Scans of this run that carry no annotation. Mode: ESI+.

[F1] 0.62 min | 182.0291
strong (>30%): 159.013 130.982
medium (5-30%): 156.998 144.998 136.076 136.001 117.990 116.966 113.964 80.945
weak (<5%): 139.988 131.953 123.044

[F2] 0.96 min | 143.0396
strong (>30%): 120.024 97.008
medium (5-30%): 88.023 84.960 79.018 78.997
weak (<5%): 102.013 70.013

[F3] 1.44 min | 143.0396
strong (>30%): 120.024 97.008 79.018
medium (5-30%): 102.013 88.023 84.960 78.997 70.013

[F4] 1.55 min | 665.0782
strong (>30%): 519.021 392.991 374.980
medium (5-30%): 452.990 443.005 440.988 431.008 427.979 416.987 415.983 391.982 388.958 387.951 234.990 216.980 199.935 158.975 98.880
weak (<5%): 140.051 91.901 81.034 79.967

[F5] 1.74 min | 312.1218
strong (>30%): 264.150 221.107 177.055 145.028
medium (5-30%): 195.092 117.033 70.065

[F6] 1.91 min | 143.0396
strong (>30%): 120.024 97.008 79.018
medium (5-30%): 102.013 88.023 84.960 78.997 70.013

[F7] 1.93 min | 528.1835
strong (>30%): 528.185
medium (5-30%): 366.132 309.682

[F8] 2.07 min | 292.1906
strong (>30%): 292.191
medium (5-30%): 230.153 175.087 162.092
weak (<5%): 143.917 118.065

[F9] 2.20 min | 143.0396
strong (>30%): 120.024 97.008 88.023 79.018
medium (5-30%): 102.013 84.960 78.997 70.013

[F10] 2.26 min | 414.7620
strong (>30%): 397.329 396.326 325.037 271.206 253.195 239.758 161.074 159.117 157.101 147.116 133.086 126.127 121.101 114.091 109.101 103.039 89.060 73.029
medium (5-30%): 338.738 175.112

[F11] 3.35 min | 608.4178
strong (>30%): 608.417
medium (5-30%): 558.378 255.210 161.132 159.116 147.117 145.101 126.128 114.091 111.044 105.070 97.028 70.065

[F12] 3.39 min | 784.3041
strong (>30%): 177.055
medium (5-30%): 273.075 145.028 97.029
weak (<5%): 189.054 167.034

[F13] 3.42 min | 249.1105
strong (>30%): 249.111
medium (5-30%): 226.955 192.911 187.076 131.085 129.070 95.049 93.070 81.070

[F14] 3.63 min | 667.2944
strong (>30%): 667.301
medium (5-30%): 440.134 439.155 309.994 297.229 274.229 152.161 145.101 101.068 97.028 91.054 85.028 81.059 81.034

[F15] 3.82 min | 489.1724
strong (>30%): 443.140 190.953 172.943
medium (5-30%): 425.131 407.120 364.847 363.182 356.216 345.173 338.026 327.165 213.969 195.959 154.932 136.922
weak (<5%): 171.962

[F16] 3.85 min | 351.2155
strong (>30%): 351.213
medium (5-30%): 337.246 277.179 259.206 253.195 210.959 161.133 137.060 133.101 119.086 101.060 95.086 90.977 85.028 81.070

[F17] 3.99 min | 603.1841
strong (>30%): 603.183 408.118
medium (5-30%): 393.093 390.106 378.109 371.114 201.052
weak (<5%): 573.172 465.661 446.382 274.933 218.055 100.887 85.113

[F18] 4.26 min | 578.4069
strong (>30%): 578.405
medium (5-30%): 560.393 514.860 508.035 266.961 255.211 229.818 161.132 145.102 126.128 124.112 107.085 105.070 97.028 81.070 70.065
weak (<5%): 153.049 137.907

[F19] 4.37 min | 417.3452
strong (>30%): 417.349
medium (5-30%): 399.333 381.316 181.049 167.070 161.133 157.101 145.101 119.086 95.086 81.070
weak (<5%): 334.354 159.117 158.105 124.112 121.101

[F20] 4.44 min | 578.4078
strong (>30%): 578.406
medium (5-30%): 517.288 492.937 406.753 255.211 161.132 147.117 114.091 85.028 70.065

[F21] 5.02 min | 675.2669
strong (>30%): 675.267 633.256 573.235
medium (5-30%): 472.175 457.147 444.177
weak (<5%): 655.430 545.228 429.160 333.327

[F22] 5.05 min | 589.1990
strong (>30%): 589.199 289.148
medium (5-30%): 487.828 307.158 300.991 282.980 269.071 264.969 246.959 201.007 182.997 161.012 158.997 144.980 143.001 140.986 124.991 98.975 84.960
weak (<5%): 184.051

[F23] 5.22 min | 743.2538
strong (>30%): 675.266
medium (5-30%): 697.254 665.222 657.254 644.246 643.239 633.195 561.086 497.182 483.166
weak (<5%): 246.192

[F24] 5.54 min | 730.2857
strong (>30%): 333.151
medium (5-30%): 406.179 376.167 332.143

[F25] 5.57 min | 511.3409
strong (>30%): 511.341
medium (5-30%): 467.349
weak (<5%): 482.426 224.153 203.137

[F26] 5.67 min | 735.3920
strong (>30%): 735.392
medium (5-30%): 535.289 441.174 119.085 97.028 93.070 91.054 85.028 81.034
weak (<5%): 554.069 488.566 246.108 243.083 133.102 121.101 116.106 111.030 109.101 107.086 73.029

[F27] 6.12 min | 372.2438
strong (>30%): 372.244 85.029
medium (5-30%): 356.212
weak (<5%): 313.237

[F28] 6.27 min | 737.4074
strong (>30%): 737.407
medium (5-30%): 491.261 462.793 458.859 121.102 119.086 97.028 93.070 91.908 91.039 85.028 81.070 79.054 73.028
weak (<5%): 513.063 189.224 130.073 81.034

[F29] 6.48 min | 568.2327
strong (>30%): 184.073
medium (5-30%): 333.151 125.000 86.097

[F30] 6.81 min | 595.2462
strong (>30%): 595.246 313.205 282.980
medium (5-30%): 331.216 300.990 264.969 246.958 201.007 182.996 162.992 161.012 144.981 143.002 124.991 116.986 98.975 84.960
weak (<5%): 369.233 242.985 240.969 228.969 224.974 198.958 180.948 173.012 155.001 149.012 140.986

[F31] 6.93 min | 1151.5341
strong (>30%): 595.246
medium (5-30%): 997.593 707.653 555.326 497.378 338.269 331.216 313.205 300.991 282.980 264.969 202.200 201.007 177.210 168.113 162.992 161.012 144.981 143.002 98.975 84.960
weak (<5%): 74.875

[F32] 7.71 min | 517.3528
strong (>30%): 517.349 137.096 119.086 107.086 95.086 93.070 91.054 81.070 79.054
medium (5-30%): 499.335 335.257 173.132 165.091 161.132 159.117 147.117 145.101 135.117 133.101 131.085 121.101 117.070 109.101 105.070 95.049 85.029 83.086 81.034

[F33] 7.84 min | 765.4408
strong (>30%): 765.441
medium (5-30%): 667.095 515.246 491.261 297.167 97.028 95.086 93.070 91.054 85.029 81.070 73.029
weak (<5%): 135.097 91.039

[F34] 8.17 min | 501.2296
strong (>30%): 501.229 473.198 337.205 319.195 218.994 200.983
medium (5-30%): 483.219 455.186 445.203 441.208 427.191 257.010 238.999 190.962 182.973 172.952 154.942 136.931
weak (<5%): 241.016 228.979

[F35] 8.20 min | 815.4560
strong (>30%): 815.453
medium (5-30%): 549.265 507.260 506.250 308.703 243.083 187.096 105.070 97.028 95.086 93.070 91.903 91.054 91.039 85.029 73.029

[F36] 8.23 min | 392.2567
strong (>30%): 392.257 149.024
medium (5-30%): 241.974 208.960 185.033 150.027 88.862

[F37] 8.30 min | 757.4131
strong (>30%): 757.414
medium (5-30%): 537.348 533.272 467.930 465.212 388.758 381.107 315.192 184.074 133.101 119.085 105.070 93.070 91.054 81.070 79.055

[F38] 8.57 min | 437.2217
strong (>30%): 317.179
medium (5-30%): 391.215 335.189

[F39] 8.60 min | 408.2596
strong (>30%): 169.026 113.000
medium (5-30%): 170.030
weak (<5%): 114.003

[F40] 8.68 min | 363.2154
strong (>30%): 363.213
medium (5-30%): 246.905 214.759 120.089 119.086 87.863
weak (<5%): 142.983 141.034 122.164 94.025

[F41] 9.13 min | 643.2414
strong (>30%): 643.244 583.219 555.224
medium (5-30%): 615.245 496.170 481.150 469.188 468.180 467.173 453.156 441.193

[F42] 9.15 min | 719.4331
strong (>30%): 719.438
medium (5-30%): 595.365 519.291 441.207 97.028 95.085 91.039 85.029 81.070
weak (<5%): 412.188 135.117 93.070 73.029

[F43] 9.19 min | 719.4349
strong (>30%): 719.435
medium (5-30%): 607.179 588.480 519.291 441.209 341.402 105.070 97.029 95.085 91.039 85.028 81.070 73.029
weak (<5%): 312.018 101.023

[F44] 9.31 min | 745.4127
strong (>30%): 745.411
medium (5-30%): 650.071 594.289 519.289 467.191 295.055 127.038 97.029 93.070 81.070 73.029

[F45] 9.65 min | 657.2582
strong (>30%): 657.262 597.234
medium (5-30%): 629.259 569.237 496.174 481.153 469.185 468.179 467.168 453.151 441.192 439.143 286.130 150.122
weak (<5%): 411.975 90.903

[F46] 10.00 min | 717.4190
strong (>30%): 717.417
medium (5-30%): 580.910 493.278 465.209 135.118 97.028 81.070 79.054
weak (<5%): 493.346 383.769 247.130 164.994 95.086

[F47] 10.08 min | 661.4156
strong (>30%): 661.412
medium (5-30%): 476.272 377.206 363.190 263.304 224.139 223.197 222.110 188.982 157.006 150.053 131.172
weak (<5%): 130.017 105.868

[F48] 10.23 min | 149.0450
strong (>30%): 149.045 93.037 91.057
medium (5-30%): 121.028 105.033 93.070 75.026 73.047
weak (<5%): 133.013 125.961 124.968 121.039 114.074 107.960

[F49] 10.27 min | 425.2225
strong (>30%): 329.176 310.159 151.977 133.966 131.987 129.971 128.963 113.976 90.948 72.937 71.930
medium (5-30%): 347.189 342.149 308.144 270.092 256.076 185.998 161.961 155.987 149.961 147.982 127.992 125.961 108.958 107.950 105.935 89.940 73.945

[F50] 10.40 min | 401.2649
strong (>30%): 401.266
medium (5-30%): 259.972 171.117 145.101 133.101 131.086 125.021 121.064 109.065 105.070 91.054 81.070
weak (<5%): 130.910 93.070

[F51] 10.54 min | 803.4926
strong (>30%): 803.490
medium (5-30%): 551.285 493.275 393.982 313.133 206.949 121.101 105.070 97.029 93.070 81.070

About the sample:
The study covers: Homo sapiens, Solanum lycopersicum
MS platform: Q Exactive
Preparation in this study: Extraction in 70/30 MeOH/water, Oasis HLB SPE, resuspended with amitriptyline internal standard. UHPLC Kinetex C18 or C18 polar column, water/acetonitrile with formic acid, Q Exactive positive mode, data-dependent MS2.
Study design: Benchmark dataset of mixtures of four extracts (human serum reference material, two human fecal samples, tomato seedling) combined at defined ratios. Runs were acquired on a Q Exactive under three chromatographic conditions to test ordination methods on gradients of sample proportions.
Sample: material: mixture of extracts; extract: 70/30 methanol/water, SPE; method: C18-polar chromatography, positive mode, Q Exactive; group: mixture percent fecal 1_fecal 2_tomato_serum: 0_0_75_25
Dataset: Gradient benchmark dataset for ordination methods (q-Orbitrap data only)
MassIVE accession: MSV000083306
